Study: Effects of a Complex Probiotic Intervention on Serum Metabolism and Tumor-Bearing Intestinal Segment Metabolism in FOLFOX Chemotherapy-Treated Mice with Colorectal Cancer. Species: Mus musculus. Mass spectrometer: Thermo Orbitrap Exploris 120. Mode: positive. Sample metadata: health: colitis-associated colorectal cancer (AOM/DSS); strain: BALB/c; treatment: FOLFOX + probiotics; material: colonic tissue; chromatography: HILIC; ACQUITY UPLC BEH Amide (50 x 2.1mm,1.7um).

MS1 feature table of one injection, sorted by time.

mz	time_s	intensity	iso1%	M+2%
375.187	234	2.9e5	-	-
89.107	235	1.3e6	-	-
235.092	235	1.0e6	-	-
249.108	235	3.3e5	-	-
316.150	235	3.3e5	-	-
347.204	235	3.0e5	-	-
144.927	235	2.4e5	-	-
279.056	235	2.3e5	-	-
388.231	235	2.1e5	-	-
241.129	236	2.6e6	10	-
243.109	236	1.8e6	-	-
165.051	236	1.2e6	-	-
276.119	236	1.2e6	-	-
217.082	236	8.6e5	-	-
282.035	236	6.5e5	-	-
203.150	236	4.2e5	-	-
389.178	236	4.0e5	-	-
157.083	236	3.6e5	-	-
474.267	236	3.5e5	-	-
218.077	236	3.4e5	-	-
298.101	236	3.4e5	-	-
598.306	236	3.3e5	68	-
304.017	236	3.0e5	-	-
284.085	236	2.8e5	-	-
272.975	236	2.3e5	-	-
72.081	236	1.9e6	5	-
249.119	236	1.6e6	-	-
290.207	236	1.1e6	14	-
140.002	236	6.0e5	-	-
231.109	236	5.9e5	-	-
331.111	236	5.8e5	-	-
545.286	236	4.9e5	-	-
272.124	236	4.5e5	-	-
309.129	236	4.2e5	-	-
342.166	236	4.0e5	-	-
343.234	236	3.0e5	-	-
221.077	236	2.6e5	-	-
306.076	237	2.4e6	12	5
286.140	237	1.8e6	12	-
345.084	237	1.7e6	11	25
355.092	237	1.3e6	12	-
177.033	237	1.2e6	-	-
343.209	237	8.3e5	17	-
447.220	237	7.0e5	17	-
306.130	237	6.1e5	-	-
417.209	237	5.9e5	-	-
300.155	237	5.8e5	-	-
377.074	237	5.5e5	-	-
322.070	237	5.3e5	-	-
367.066	237	5.3e5	-	-
376.208	237	4.7e5	43	-
361.058	237	4.6e5	-	-
349.100	237	4.2e5	-	-
391.194	237	4.1e5	-	-
323.102	237	4.1e5	-	-
210.133	237	2.7e5	-	-
389.048	237	2.6e5	-	-
302.985	237	2.5e5	-	-
562.155	237	2.4e5	-	-
344.052	237	2.3e5	-	-
328.112	237	2.2e5	-	-
231.097	238	2.7e6	11	-
430.704	238	1.9e6	51	-
303.178	238	1.7e6	-	-
262.176	238	1.6e6	-	-
122.081	238	7.5e5	-	-
271.104	238	6.8e5	-	-
1041.520	238	5.5e5	-	-
427.205	238	3.5e5	-	-
402.210	238	3.2e5	-	-
302.135	238	3.1e5	-	-
289.187	238	2.8e5	-	-
124.024	238	2.7e5	-	-
373.220	238	2.6e5	-	-
537.278	238	2.3e5	-	-
205.082	238	2.0e6	7	-
374.203	238	1.2e6	-	-
317.193	238	1.1e6	-	-
227.114	238	9.3e5	-	-
303.130	238	8.4e5	-	-
245.124	238	7.3e5	-	-
367.198	238	4.5e5	-	-
591.276	238	4.2e5	-	-
227.064	238	2.6e5	-	-
180.894	238	2.4e5	-	-
341.182	238	2.2e5	-	-
275.135	239	2.0e6	10	-
274.103	239	1.5e6	-	-
262.888	239	1.1e6	-	-
244.093	239	3.5e5	-	-
248.088	239	2.5e5	-	-
474.293	239	2.2e5	-	-
144.982	240	1.2e6	5	53
133.028	241	8.9e5	-	-
137.983	241	5.7e5	-	-
252.977	241	5.1e5	-	-
367.971	241	3.0e5	-	-
235.950	241	2.3e5	-	-
565.138	241	1.0e6	24	-
204.087	242	1.5e6	-	-
293.098	242	1.3e6	14	-
278.862	242	6.5e5	-	-
158.912	242	6.3e5	-	-
412.113	242	6.2e5	-	-
608.089	242	6.1e5	-	-
186.076	242	5.5e5	-	-
473.120	242	4.1e5	-	-
363.105	242	3.0e5	-	-
202.997	242	3.0e5	-	-
191.066	242	2.9e5	-	-
630.072	242	2.8e5	-	-
218.975	242	2.6e5	-	-
289.151	242	2.2e5	-	-
262.103	243	2.2e6	9	-
235.092	243	1.5e6	8	-
226.084	243	1.5e6	-	-
142.938	243	1.4e6	-	-
247.129	243	1.1e6	-	-
128.071	243	6.3e5	-	-
381.116	243	5.8e5	-	-
164.920	243	5.0e5	-	-
346.172	243	3.8e5	-	-
298.101	243	3.3e5	-	-
282.118	243	2.2e5	-	-
219.097	243	2.2e5	-	-
148.060	243	2.7e6	6	-
363.187	243	1.6e6	-	-
154.074	243	1.3e6	-	-
120.065	243	9.1e5	-	-
404.168	243	7.7e5	-	-
177.123	243	6.2e5	-	-
176.103	243	5.8e5	-	-
418.205	243	5.8e5	-	-
300.203	243	5.1e5	-	-
272.088	243	4.7e5	-	-
397.208	243	4.0e5	-	-
330.073	243	3.2e5	-	-
332.157	243	3.1e5	-	-
397.166	243	2.8e5	-	-
159.076	243	2.8e5	-	-
433.205	243	2.7e5	-	-
70.065	243	2.6e5	-	-
180.894	243	2.6e5	-	-
280.139	243	2.3e5	-	-
266.123	243	2.2e5	-	-
289.162	244	3.2e6	9	-
260.172	244	2.5e6	10	-
246.156	244	2.4e6	9	-
285.119	244	8.6e5	12	-
203.103	244	8.6e5	-	-
221.113	244	6.1e5	-	-
430.193	244	5.9e5	-	-
261.119	244	5.8e5	-	-
426.048	244	5.4e5	-	-
351.159	244	5.4e5	14	-
91.050	244	5.1e5	-	-
414.246	244	3.8e5	-	-
278.160	244	3.7e5	-	-
126.102	244	3.3e5	-	-
388.231	244	2.8e5	-	-
271.104	244	2.8e5	-	-
241.031	244	2.5e5	-	-
411.745	244	2.2e5	-	-
335.074	245	1.4e6	-	-
112.087	245	1.3e6	6	-
292.114	245	9.4e5	-	-
370.053	245	7.8e5	10	-
357.056	245	5.4e5	-	-
329.157	245	3.6e5	-	-
359.156	245	3.6e5	-	-
359.204	245	3.5e5	-	-
346.041	245	6.7e5	-	-
214.969	245	3.7e5	-	-
324.059	246	1.8e6	8	-
341.096	246	1.4e6	-	-
319.114	246	1.3e6	-	-
216.985	246	3.3e5	-	-
336.140	246	2.5e5	-	-
317.193	247	1.7e6	13	-
405.198	247	1.1e6	-	-
250.645	247	8.2e5	23	-
416.226	247	7.6e5	16	-
492.242	247	4.5e5	-	-
112.050	247	4.2e5	-	-
333.188	247	3.2e5	-	-
239.150	247	2.6e5	-	-
361.183	247	2.5e5	-	-
361.066	247	2.3e5	-	-
180.088	248	2.4e6	-	-
248.160	248	8.2e5	-	-
246.109	248	6.4e5	-	-
289.187	248	4.5e5	-	-
550.128	248	4.3e5	-	-
590.120	248	3.8e5	25	-
627.176	248	2.7e5	-	-
626.308	248	2.6e5	-	-
568.140	248	1.8e6	22	10
212.043	248	1.2e6	-	-
274.990	248	5.3e5	-	-
233.113	248	4.9e5	-	-
